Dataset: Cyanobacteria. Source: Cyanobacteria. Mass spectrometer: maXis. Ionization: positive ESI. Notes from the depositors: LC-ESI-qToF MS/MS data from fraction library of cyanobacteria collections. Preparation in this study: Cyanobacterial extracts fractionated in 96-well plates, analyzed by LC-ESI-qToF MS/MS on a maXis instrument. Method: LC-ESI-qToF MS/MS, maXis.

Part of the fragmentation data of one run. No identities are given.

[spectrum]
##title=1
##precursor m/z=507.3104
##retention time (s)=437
[97.0283:115]
[98.0324:74]
[114.1016:84]
[138.9808:73]
[194.9986:258]
[196.0049:74]
[220.0657:71]
[355.6890:91]
[505.4641:107]
[507.3042:999]

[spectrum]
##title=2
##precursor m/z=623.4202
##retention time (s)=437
[191.1265:58]
[380.1966:57]
[406.4147:55]
[520.4141:68]
[545.4106:66]
[619.4283:62]
[620.4481:66]
[621.3981:71]
[621.4380:77]
[623.4119:999]

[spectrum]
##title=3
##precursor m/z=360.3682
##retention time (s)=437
[91.0546:443]
[134.0677:235]
[163.1241:250]
[164.0328:280]
[188.0193:245]
[189.1343:239]
[230.1693:260]
[268.2391:229]
[268.3003:999]
[338.9158:239]

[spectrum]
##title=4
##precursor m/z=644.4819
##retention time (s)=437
[133.0902:143]
[184.0744:125]
[236.1483:287]
[275.2396:146]
[388.2301:135]
[389.2287:137]
[406.2444:231]
[474.3785:537]
[527.3874:130]
[644.4744:999]

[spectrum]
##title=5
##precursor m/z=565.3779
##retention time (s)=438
[106.0724:119]
[125.0959:114]
[162.0888:140]
[192.0879:123]
[226.9581:190]
[271.1609:128]
[381.1673:140]
[404.2952:119]
[494.4160:112]
[565.3718:999]

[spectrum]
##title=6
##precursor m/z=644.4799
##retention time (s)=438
[144.1009:81]
[236.1491:292]
[237.1498:91]
[370.2243:142]
[388.2343:149]
[406.2409:197]
[474.3788:469]
[641.2830:159]
[642.2650:85]
[644.4727:999]

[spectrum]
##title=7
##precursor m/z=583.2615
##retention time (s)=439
[483.2360:43]
[501.3766:67]
[539.2277:138]
[540.2347:112]
[551.2303:49]
[568.2307:108]
[569.2357:60]
[580.3902:95]
[581.3755:78]
[583.2544:999]

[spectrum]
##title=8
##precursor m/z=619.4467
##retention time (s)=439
[348.2052:370]
[350.1447:282]
[477.3612:329]
[576.0936:311]
[586.4437:405]
[592.1577:329]
[602.4150:282]
[617.3510:359]
[617.5678:323]
[619.4453:999]

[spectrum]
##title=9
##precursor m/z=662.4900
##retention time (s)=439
[135.1112:525]
[184.0741:605]
[208.9846:484]
[236.1494:878]
[369.3212:484]
[427.9807:504]
[478.8799:484]
[525.2877:494]
[659.4294:565]
[662.4858:999]

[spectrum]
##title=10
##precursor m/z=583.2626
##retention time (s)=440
[501.3772:42]
[539.2274:90]
[540.2328:80]
[541.2393:49]
[554.2567:56]
[568.2298:143]
[569.2346:62]
[570.2358:41]
[580.3902:81]
[583.2556:999]

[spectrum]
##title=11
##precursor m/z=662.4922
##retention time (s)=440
[125.1338:560]
[170.0928:615]
[258.1090:571]
[267.1648:527]
[402.3611:637]
[462.2092:527]
[580.3242:560]
[645.4648:801]
[659.4963:527]
[662.4825:999]

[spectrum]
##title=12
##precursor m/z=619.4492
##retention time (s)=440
[156.0502:307]
[190.1292:324]
[214.1137:312]
[349.1775:312]
[350.1785:301]
[418.3282:301]
[586.4271:357]
[617.2914:301]
[617.4302:491]
[619.4415:999]

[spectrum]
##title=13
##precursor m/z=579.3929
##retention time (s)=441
[55.9623:424]
[494.7878:424]
[501.3720:646]
[565.2357:431]
[568.2274:999]
[569.2407:398]
[576.2608:516]
[576.4188:914]
[577.4109:575]
[577.8097:542]

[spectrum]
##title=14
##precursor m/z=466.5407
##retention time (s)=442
[166.0602:719]
[174.9308:999]
[374.4060:736]
[383.2176:772]
[403.1436:859]
[416.2708:859]
[421.0512:789]
[442.1766:772]
[457.8083:806]
[464.2687:772]

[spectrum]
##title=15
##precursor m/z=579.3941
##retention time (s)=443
[130.1654:56]
[162.9792:54]
[184.0779:56]
[207.0528:59]
[287.1490:61]
[501.3734:74]
[576.4129:102]
[577.3263:72]
[577.4201:57]
[579.3871:999]

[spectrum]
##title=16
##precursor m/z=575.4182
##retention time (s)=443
[166.0883:796]
[209.0219:864]
[232.1328:898]
[315.1527:881]
[556.3238:762]
[558.4173:762]
[559.4308:999]
[563.8688:864]
[573.3419:898]
[573.3865:915]

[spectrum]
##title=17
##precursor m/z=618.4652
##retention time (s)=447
[236.1502:311]
[349.2033:150]
[474.3812:339]
[475.3770:183]
[586.4321:999]
[587.4384:298]
[616.4014:118]
[616.4432:145]
[616.9005:128]
[618.4590:291]

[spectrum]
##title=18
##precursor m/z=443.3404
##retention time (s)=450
[77.0051:461]
[147.0288:663]
[149.1356:461]
[273.0818:663]
[350.7526:471]
[415.3637:490]
[416.9987:490]
[440.7933:634]
[441.2679:999]
[441.7628:461]

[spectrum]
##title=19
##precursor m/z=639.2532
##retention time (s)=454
[190.1182:212]
[493.2218:426]
[494.2230:219]
[503.2111:469]
[537.2100:245]
[552.2361:999]
[553.2382:758]
[566.2148:233]
[611.2421:300]
[636.4340:340]

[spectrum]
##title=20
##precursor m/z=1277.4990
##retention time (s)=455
[158.9656:58]
[226.9591:68]
[552.2325:55]
[553.2602:55]
[587.3830:52]
[639.2422:999]
[639.3804:66]
[640.2452:529]
[641.2555:194]
[802.5355:52]

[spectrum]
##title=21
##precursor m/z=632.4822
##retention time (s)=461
[144.0997:217]
[236.1482:240]
[474.3775:328]
[475.3782:198]
[600.4478:999]
[600.5076:160]
[601.4462:601]
[602.4509:210]
[630.5120:166]
[632.4816:202]

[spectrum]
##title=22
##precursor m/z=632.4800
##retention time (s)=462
[190.1255:120]
[236.1471:170]
[344.2029:110]
[362.2162:182]
[362.9254:118]
[474.3768:390]
[600.4444:999]
[601.4492:269]
[629.3881:134]
[630.3870:147]

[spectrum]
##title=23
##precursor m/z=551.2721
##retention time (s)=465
[266.0399:45]
[436.2209:47]
[462.2302:67]
[463.2075:100]
[464.2235:47]
[523.2696:59]
[533.2568:98]
[534.2510:64]
[549.3470:46]
[551.2647:999]

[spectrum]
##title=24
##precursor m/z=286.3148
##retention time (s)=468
[111.1197:69]
[144.1040:73]
[173.1323:65]
[208.1367:76]
[220.9330:77]
[234.1291:76]
[267.2426:62]
[269.1458:62]
[284.3333:138]
[286.3106:999]

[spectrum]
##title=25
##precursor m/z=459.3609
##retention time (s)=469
[151.0849:245]
[155.0947:83]
[241.9681:80]
[257.9430:77]
[287.2338:93]
[322.0944:103]
[404.1637:99]
[421.6810:76]
[457.3225:89]
[459.3553:999]

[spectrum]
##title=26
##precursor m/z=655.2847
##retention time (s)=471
[474.3750:89]
[550.2537:76]
[552.2327:89]
[553.2368:76]
[568.2668:284]
[569.2667:144]
[652.4785:230]
[653.2586:443]
[653.4825:147]
[655.2779:999]

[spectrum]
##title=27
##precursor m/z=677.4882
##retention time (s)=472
[184.0741:228]
[241.0863:89]
[255.2234:85]
[259.1265:92]
[271.1608:96]
[474.3813:152]
[567.2528:94]
[593.4028:107]
[675.4435:119]
[677.4828:999]

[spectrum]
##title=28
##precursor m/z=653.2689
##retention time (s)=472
[177.1143:77]
[493.2262:88]
[494.2292:112]
[503.2120:62]
[525.2503:84]
[552.2388:479]
[553.2380:168]
[568.2671:86]
[651.2497:77]
[653.2624:999]

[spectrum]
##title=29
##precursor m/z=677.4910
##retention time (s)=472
[178.1195:90]
[184.0700:125]
[395.1561:90]
[407.9406:109]
[458.4941:97]
[480.2135:92]
[557.2198:116]
[559.6900:102]
[675.2344:101]
[677.4826:999]

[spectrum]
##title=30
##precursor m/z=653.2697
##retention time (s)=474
[503.2017:83]
[520.2396:84]
[521.2296:86]
[524.2569:83]
[538.2161:84]
[552.2368:546]
[553.2384:227]
[649.4384:85]
[651.2480:93]
[653.2618:999]

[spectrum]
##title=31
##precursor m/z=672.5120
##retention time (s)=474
[236.1495:216]
[416.2661:122]
[434.2762:178]
[456.3657:80]
[474.3778:415]
[475.3867:156]
[587.3868:82]
[654.4985:95]
[670.5068:77]
[672.5052:999]

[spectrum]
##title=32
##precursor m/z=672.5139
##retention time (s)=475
[236.1488:132]
[416.2613:72]
[434.2747:106]
[474.3759:250]
[475.3775:100]
[654.4935:58]
[669.2964:49]
[670.2917:83]
[670.5049:67]
[672.5042:999]

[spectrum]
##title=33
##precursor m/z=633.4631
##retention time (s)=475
[173.1400:604]
[189.0437:571]
[238.1595:648]
[317.1304:582]
[362.2112:593]
[430.9145:999]
[443.2353:593]
[600.4147:615]
[601.4572:560]
[630.4838:593]

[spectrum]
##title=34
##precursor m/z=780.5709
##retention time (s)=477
[184.0707:999]
[236.1489:632]
[237.1501:471]
[474.3837:962]
[475.3761:594]
[578.8808:556]
[643.4704:471]
[744.5536:811]
[762.5553:999]
[778.5441:622]

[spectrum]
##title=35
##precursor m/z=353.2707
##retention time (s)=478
[109.1010:111]
[125.1313:113]
[151.0685:111]
[231.1451:79]
[313.2894:82]
[333.2567:116]
[335.2920:115]
[338.3439:84]
[351.2575:83]
[353.2661:999]

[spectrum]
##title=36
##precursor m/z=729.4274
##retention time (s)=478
[128.9624:567]
[252.1958:405]
[267.1934:477]
[322.1206:414]
[631.7968:441]
[725.4686:783]
[726.4609:594]
[727.2902:666]
[727.4495:666]
[727.4918:999]

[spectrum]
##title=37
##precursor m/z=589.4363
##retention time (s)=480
[150.0530:41]
[162.1115:46]
[263.1270:57]
[433.3950:43]
[474.3719:55]
[511.2570:48]
[529.3044:50]
[587.0259:51]
[587.4850:42]
[589.4293:999]

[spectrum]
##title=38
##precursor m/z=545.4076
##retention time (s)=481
[195.0028:98]
[253.1385:113]
[353.7393:121]
[370.8250:108]
[450.7791:100]
[460.1908:106]
[523.2043:119]
[524.8033:102]
[538.3753:100]
[545.4016:999]

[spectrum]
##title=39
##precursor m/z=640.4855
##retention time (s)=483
[218.1874:54]
[236.1485:143]
[402.2465:93]
[456.3636:54]
[474.3798:205]
[475.3823:70]
[560.4238:60]
[637.2705:92]
[637.4212:63]
[640.4768:999]

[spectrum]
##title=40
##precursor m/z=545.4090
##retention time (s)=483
[106.9513:684]
[121.9682:684]
[207.1157:605]
[251.1605:591]
[269.0389:960]
[489.9739:684]
[523.2593:644]
[527.8306:710]
[542.2707:605]
[543.2998:999]

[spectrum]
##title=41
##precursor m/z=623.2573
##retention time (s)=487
[236.1523:213]
[477.2278:191]
[491.2071:539]
[492.2109:239]
[493.2505:161]
[536.2383:999]
[537.2433:191]
[564.2337:222]
[591.4603:165]
[621.4011:248]

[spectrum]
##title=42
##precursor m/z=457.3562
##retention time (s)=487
[135.1181:562]
[261.1357:438]
[330.2414:438]
[382.7306:485]
[388.9263:457]
[399.0581:438]
[454.2299:400]
[455.2569:999]
[455.3842:419]
[455.4965:761]

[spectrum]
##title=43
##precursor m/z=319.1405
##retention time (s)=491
[237.1242:165]
[250.1094:999]
[251.1129:204]
[264.1087:409]
[266.1244:501]
[278.1061:158]
[280.1232:444]
[287.1242:150]
[294.1197:187]
[319.1360:205]

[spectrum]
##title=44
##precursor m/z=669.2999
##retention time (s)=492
[190.1229:183]
[371.2401:141]
[521.2161:163]
[554.2505:205]
[568.2678:999]
[569.2706:250]
[581.2750:151]
[592.1642:306]
[667.2756:242]
[669.2914:679]

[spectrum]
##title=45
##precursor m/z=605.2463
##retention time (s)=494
[455.2147:133]
[499.2079:131]
[500.2294:317]
[501.2283:221]
[527.2076:145]
[529.2215:138]
[530.2266:177]
[603.2207:173]
[603.4051:308]
[605.2422:999]

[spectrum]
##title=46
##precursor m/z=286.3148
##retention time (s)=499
[95.0872:554]
[100.0762:638]
[110.1086:638]
[121.0994:590]
[220.9376:626]
[242.8566:530]
[262.0269:650]
[271.2718:626]
[284.1417:710]
[284.2958:999]

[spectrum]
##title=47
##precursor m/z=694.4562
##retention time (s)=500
[184.1046:447]
[190.1699:447]
[226.9507:533]
[276.1642:447]
[284.2657:495]
[419.2229:466]
[547.3611:466]
[552.2093:447]
[640.4799:447]
[692.4736:999]

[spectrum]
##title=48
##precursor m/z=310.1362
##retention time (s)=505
[189.0709:75]
[225.9074:74]
[228.0781:81]
[236.0907:123]
[251.1174:999]
[251.3178:87]
[261.1255:74]
[264.1041:78]
[267.2778:74]
[273.1132:111]

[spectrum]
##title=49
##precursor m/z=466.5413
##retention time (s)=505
[130.1560:705]
[154.1859:661]
[192.1757:647]
[214.9204:734]
[229.0589:647]
[251.0245:661]
[308.2482:676]
[331.9354:999]
[363.7235:647]
[385.1864:647]

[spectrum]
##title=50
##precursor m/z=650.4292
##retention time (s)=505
[140.1512:354]
[190.1245:652]
[226.9506:545]
[494.8131:354]
[553.3226:361]
[566.2566:340]
[576.2134:326]
[647.4335:999]
[647.9576:503]
[648.4344:744]

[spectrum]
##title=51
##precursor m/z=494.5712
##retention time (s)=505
[195.0027:76]
[220.9315:72]
[226.9505:112]
[266.1057:79]
[338.6622:72]
[362.8397:73]
[451.7173:72]
[458.2245:75]
[475.2666:73]
[494.5640:999]

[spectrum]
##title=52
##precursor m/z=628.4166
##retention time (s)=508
[522.2645:41]
[617.4144:46]
[625.2575:110]
[625.3905:58]
[625.4312:41]
[625.9278:206]
[626.2748:70]
[626.4425:170]
[626.5528:51]
[628.4073:999]

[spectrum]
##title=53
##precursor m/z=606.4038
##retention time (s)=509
[177.1141:66]
[365.2515:54]
[437.7974:75]
[521.2404:59]
[559.2347:72]
[569.5109:58]
[591.2576:68]
[602.9617:62]
[603.4061:115]
[606.3961:999]

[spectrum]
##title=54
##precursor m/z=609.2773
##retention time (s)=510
[356.2181:111]
[419.0483:101]
[468.2135:105]
[531.2405:120]
[550.2632:172]
[550.3925:105]
[573.3214:148]
[606.3932:999]
[606.8983:973]
[607.3926:497]

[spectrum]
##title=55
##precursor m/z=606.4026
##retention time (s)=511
[190.1237:31]
[252.8887:33]
[483.7696:31]
[531.2413:42]
[595.3956:94]
[598.6108:35]
[603.4061:54]
[603.9205:50]
[604.4127:107]
[606.3945:999]

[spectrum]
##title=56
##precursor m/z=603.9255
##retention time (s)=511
[289.2740:638]
[338.1100:652]
[379.2036:764]
[423.2590:999]
[487.2205:708]
[493.3631:638]
[518.2551:764]
[584.4746:652]
[595.4001:722]
[602.0044:638]

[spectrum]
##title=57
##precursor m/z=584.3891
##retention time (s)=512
[129.9905:53]
[199.1292:44]
[209.0908:43]
[227.9703:41]
[297.6842:58]
[313.3075:47]
[467.3137:48]
[581.8892:72]
[582.4016:87]
[584.3832:999]

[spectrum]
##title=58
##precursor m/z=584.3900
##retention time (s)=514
[210.1137:57]
[226.9523:51]
[313.2160:60]
[377.2104:49]
[527.7988:52]
[548.9750:47]
[573.2641:55]
[582.1417:53]
[582.4015:88]
[584.3818:999]

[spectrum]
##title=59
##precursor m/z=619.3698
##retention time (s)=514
[287.1421:196]
[584.3818:419]
[584.8832:151]
[593.3831:127]
[608.3195:112]
[617.3492:135]
[617.4246:147]
[617.4706:114]
[617.5192:198]
[619.3633:999]

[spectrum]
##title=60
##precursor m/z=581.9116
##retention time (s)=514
[166.0857:711]
[190.1481:741]
[267.1221:757]
[283.1901:711]
[322.2472:878]
[417.2415:848]
[469.9504:772]
[516.8062:802]
[541.1315:757]
[580.2802:999]

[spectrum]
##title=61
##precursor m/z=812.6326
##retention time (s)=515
[184.0695:214]
[498.3738:288]
[499.3841:144]
[692.5007:148]
[760.6094:353]
[761.6168:169]
[776.6032:207]
[794.6017:286]
[810.6091:576]
[812.6206:999]

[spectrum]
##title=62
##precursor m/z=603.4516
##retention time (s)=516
[158.9698:777]
[171.1502:870]
[236.1977:796]
[262.1749:999]
[446.4542:981]
[469.9108:777]
[487.1801:796]
[488.8286:777]
[569.7997:981]
[601.3954:906]

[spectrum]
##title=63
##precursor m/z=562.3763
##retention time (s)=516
[288.9215:28]
[439.2495:33]
[439.7675:24]
[551.3759:37]
[559.4146:52]
[559.4731:31]
[559.8903:55]
[560.3943:60]
[560.4534:25]
[562.3681:999]

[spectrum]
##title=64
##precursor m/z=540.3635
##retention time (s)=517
[199.1318:72]
[210.1106:62]
[372.1292:59]
[529.8576:95]
[537.4421:62]
[537.8352:71]
[537.8768:87]
[538.3688:85]
[538.4430:62]
[540.3556:999]

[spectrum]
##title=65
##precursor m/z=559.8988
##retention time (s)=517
[97.1024:552]
[135.1156:541]
[144.0799:604]
[233.1858:697]
[288.9220:874]
[366.7778:645]
[502.7869:531]
[551.3829:833]
[551.8857:583]
[559.8948:999]

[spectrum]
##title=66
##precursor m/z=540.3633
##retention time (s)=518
[239.2388:586]
[298.1772:463]
[326.2824:514]
[417.2318:601]
[525.3026:550]
[529.3485:673]
[529.8635:492]
[537.8736:999]
[538.3793:956]
[538.4646:615]

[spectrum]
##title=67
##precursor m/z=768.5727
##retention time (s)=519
[236.1488:77]
[456.3696:40]
[474.3790:239]
[475.3807:85]
[512.3245:71]
[513.3225:31]
[750.5502:289]
[751.5544:83]
[752.5491:42]
[768.5626:999]

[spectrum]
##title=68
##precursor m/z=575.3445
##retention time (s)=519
[218.1125:252]
[226.9486:243]
[333.8202:229]
[403.7706:243]
[535.2650:440]
[535.3739:348]
[540.3585:999]
[540.8579:774]
[572.8611:252]
[573.4996:298]

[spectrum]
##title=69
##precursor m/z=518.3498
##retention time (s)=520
[199.1266:769]
[251.0406:918]
[394.2028:783]
[407.1447:743]
[499.2193:878]
[515.3821:999]
[515.4608:891]
[515.8474:851]
[516.3855:931]
[516.4632:810]

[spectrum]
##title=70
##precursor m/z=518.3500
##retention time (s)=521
[366.2636:22]
[395.2213:18]
[395.7221:28]
[507.3449:21]
[515.3873:37]
[515.4608:23]
[515.8621:52]
[516.3839:29]
[516.4717:25]
[518.3425:999]

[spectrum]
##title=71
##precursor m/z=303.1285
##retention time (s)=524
[201.0949:103]
[208.0815:58]
[216.1098:58]
[229.1140:57]
[236.0928:170]
[251.1172:999]
[252.1080:62]
[264.1213:59]
[273.1072:61]
[289.1278:58]

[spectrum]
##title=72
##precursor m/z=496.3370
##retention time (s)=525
[133.0897:69]
[188.0993:63]
[338.7534:67]
[339.2224:61]
[344.7611:66]
[474.2039:63]
[485.3259:133]
[488.8282:61]
[494.3453:80]
[494.5656:999]

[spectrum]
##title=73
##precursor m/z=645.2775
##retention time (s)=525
[511.2458:49]
[537.2264:390]
[538.2243:165]
[539.2326:46]
[581.2098:125]
[601.2807:53]
[602.2877:49]
[623.2915:73]
[627.2471:50]
[645.2681:999]

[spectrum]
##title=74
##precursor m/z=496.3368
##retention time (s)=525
[176.1196:64]
[308.1193:53]
[316.2274:55]
[373.7127:56]
[475.8010:56]
[485.8466:54]
[494.2339:53]
[494.4301:101]
[494.5654:712]
[496.3305:999]

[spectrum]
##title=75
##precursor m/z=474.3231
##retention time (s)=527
[297.2070:504]
[341.7054:543]
[351.2047:514]
[393.2194:514]
[429.7521:533]
[455.3625:523]
[457.2925:514]
[463.3206:895]
[471.3069:999]
[472.3243:609]

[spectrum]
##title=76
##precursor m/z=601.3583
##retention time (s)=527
[190.1233:53]
[303.1477:40]
[347.2049:38]
[376.6962:37]
[418.8076:37]
[570.3751:40]
[584.4828:38]
[588.1780:37]
[598.4794:53]
[601.3501:999]

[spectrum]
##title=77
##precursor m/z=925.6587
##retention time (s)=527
[301.2104:505]
[593.2198:351]
[603.2252:303]
[667.2499:547]
[668.2585:422]
[921.6878:339]
[922.0008:999]
[923.0155:363]
[923.5627:422]
[923.9995:345]

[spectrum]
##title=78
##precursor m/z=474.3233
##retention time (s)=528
[186.0322:515]
[188.1035:565]
[232.1281:585]
[351.2007:565]
[438.2924:535]
[467.7092:545]
[471.3127:999]
[471.8456:535]
[472.3161:565]
[472.3748:777]

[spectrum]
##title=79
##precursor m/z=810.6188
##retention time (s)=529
[184.0736:217]
[236.1521:176]
[514.3722:347]
[708.5089:230]
[709.4926:160]
[776.6064:175]
[777.6048:137]
[806.5859:143]
[808.5881:153]
[810.6078:999]

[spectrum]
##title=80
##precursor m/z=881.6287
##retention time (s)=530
[184.0755:143]
[226.9463:48]
[413.0964:44]
[701.4612:50]
[778.2906:45]
[833.9887:55]
[877.6501:52]
[878.4213:45]
[878.5786:60]
[881.6175:999]

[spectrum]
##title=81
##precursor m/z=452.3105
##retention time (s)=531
[165.1635:932]
[166.0893:897]
[300.2370:864]
[320.1034:914]
[323.9674:982]
[329.1857:999]
[355.6844:914]
[371.1661:897]
[430.7632:897]
[441.8242:999]

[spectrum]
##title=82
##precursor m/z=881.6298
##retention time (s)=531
[184.0750:999]
[200.9529:282]
[243.0333:266]
[415.4299:288]
[456.3012:261]
[488.3669:304]
[495.5609:261]
[551.1530:266]
[641.4541:402]
[877.6083:348]

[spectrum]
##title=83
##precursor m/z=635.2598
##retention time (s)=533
[226.9522:367]
[499.2094:286]
[500.2224:407]
[501.2213:286]
[503.2370:363]
[548.2418:999]
[549.2476:449]
[550.2607:550]
[551.2580:348]
[633.2327:335]

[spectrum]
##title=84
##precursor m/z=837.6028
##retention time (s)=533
[184.0742:128]
[200.1244:48]
[218.9655:39]
[226.9520:61]
[270.9950:41]
[583.2570:38]
[833.5946:55]
[835.5965:70]
[835.6465:63]
[837.5915:999]

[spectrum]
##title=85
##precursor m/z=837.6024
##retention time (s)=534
[184.0739:999]
[226.9515:538]
[466.5306:599]
[566.8938:983]
[583.2567:715]
[634.8804:576]
[834.4923:914]
[834.5868:691]
[835.4928:807]
[835.5981:599]

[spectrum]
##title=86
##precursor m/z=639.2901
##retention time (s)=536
[465.2245:176]
[491.2428:149]
[537.2419:104]
[549.2240:107]
[550.2603:250]
[552.2692:100]
[565.2428:763]
[566.2447:251]
[637.2672:513]
[639.2820:999]

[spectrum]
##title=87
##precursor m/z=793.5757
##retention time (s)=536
[184.0758:124]
[446.3750:46]
[474.3850:54]
[515.3768:42]
[584.4142:41]
[680.4907:38]
[758.5958:46]
[764.5657:52]
[790.5405:41]
[793.5663:999]

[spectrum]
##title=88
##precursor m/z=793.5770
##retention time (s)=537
[129.0549:33]
[184.0734:63]
[236.1460:32]
[460.4031:39]
[474.3763:47]
[514.3751:66]
[584.4233:37]
[778.6105:32]
[791.5209:33]
[793.5656:999]

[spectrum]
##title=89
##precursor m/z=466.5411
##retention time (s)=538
[183.0448:50]
[222.2253:49]
[231.1175:53]
[250.1098:74]
[251.1170:471]
[252.1039:83]
[260.1232:107]
[275.1463:51]
[449.3853:50]
[466.5346:999]

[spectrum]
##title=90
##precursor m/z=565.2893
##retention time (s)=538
[362.9273:123]
[447.2191:107]
[449.2326:150]
[450.2383:176]
[461.2276:205]
[477.2296:141]
[533.2529:302]
[548.4808:107]
[563.3705:140]
[565.2809:999]

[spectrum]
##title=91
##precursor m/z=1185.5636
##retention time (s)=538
[533.2578:82]
[535.2706:319]
[536.2733:77]
[537.2893:39]
[550.2466:65]
[551.2585:42]
[651.2794:999]
[652.2838:430]
[653.2855:149]
[733.1887:45]

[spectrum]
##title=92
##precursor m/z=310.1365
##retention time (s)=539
[222.1006:120]
[229.1238:122]
[236.1062:122]
[237.1029:150]
[242.1108:307]
[250.1086:172]
[251.1181:999]
[252.1094:270]
[259.1186:329]
[273.1118:503]

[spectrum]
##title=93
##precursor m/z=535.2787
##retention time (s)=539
[434.2037:268]
[435.2496:777]
[436.2509:445]
[437.2506:238]
[447.2159:999]
[448.2252:335]
[506.2317:262]
[507.2738:853]
[508.2733:609]
[533.2508:497]

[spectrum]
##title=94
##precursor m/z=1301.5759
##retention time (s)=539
[550.2537:56]
[651.2807:999]
[652.2842:413]
[653.2850:117]
[654.2880:27]

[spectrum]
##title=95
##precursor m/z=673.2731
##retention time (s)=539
[482.4580:149]
[501.2185:114]
[501.2558:137]
[513.2170:142]
[533.2529:251]
[534.2552:150]
[555.2342:959]
[556.2390:181]
[671.4271:123]
[673.2639:999]

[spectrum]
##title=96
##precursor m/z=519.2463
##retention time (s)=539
[100.0740:385]
[111.0404:745]
[166.0929:450]
[223.0804:450]
[251.1144:508]
[356.6566:377]
[379.7373:393]
[427.2465:385]
[516.2710:729]
[516.4658:999]

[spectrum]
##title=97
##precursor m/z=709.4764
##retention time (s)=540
[189.0898:473]
[236.1476:999]
[446.3421:759]
[528.3880:612]
[606.1669:526]
[607.1648:465]
[667.4146:743]
[680.5248:550]
[694.5140:929]
[695.5306:650]

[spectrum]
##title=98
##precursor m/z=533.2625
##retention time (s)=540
[434.2393:801]
[435.2523:486]
[447.2182:572]
[448.2169:401]
[506.2324:529]
[507.2350:411]
[507.2729:999]
[508.2820:695]
[531.3904:497]
[533.2591:454]

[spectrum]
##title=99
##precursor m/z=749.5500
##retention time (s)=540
[97.8784:412]
[145.1038:384]
[363.7610:405]
[437.3911:470]
[547.2159:434]
[552.4422:391]
[649.5065:970]
[728.5411:999]
[746.5554:478]
[747.5921:398]

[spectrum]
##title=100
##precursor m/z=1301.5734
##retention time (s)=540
[336.3949:28]
[551.2661:45]
[623.2834:36]
[624.3096:31]
[635.2768:28]
[637.2546:36]
[651.2794:999]
[652.2827:496]
[653.2855:130]
[689.4794:28]
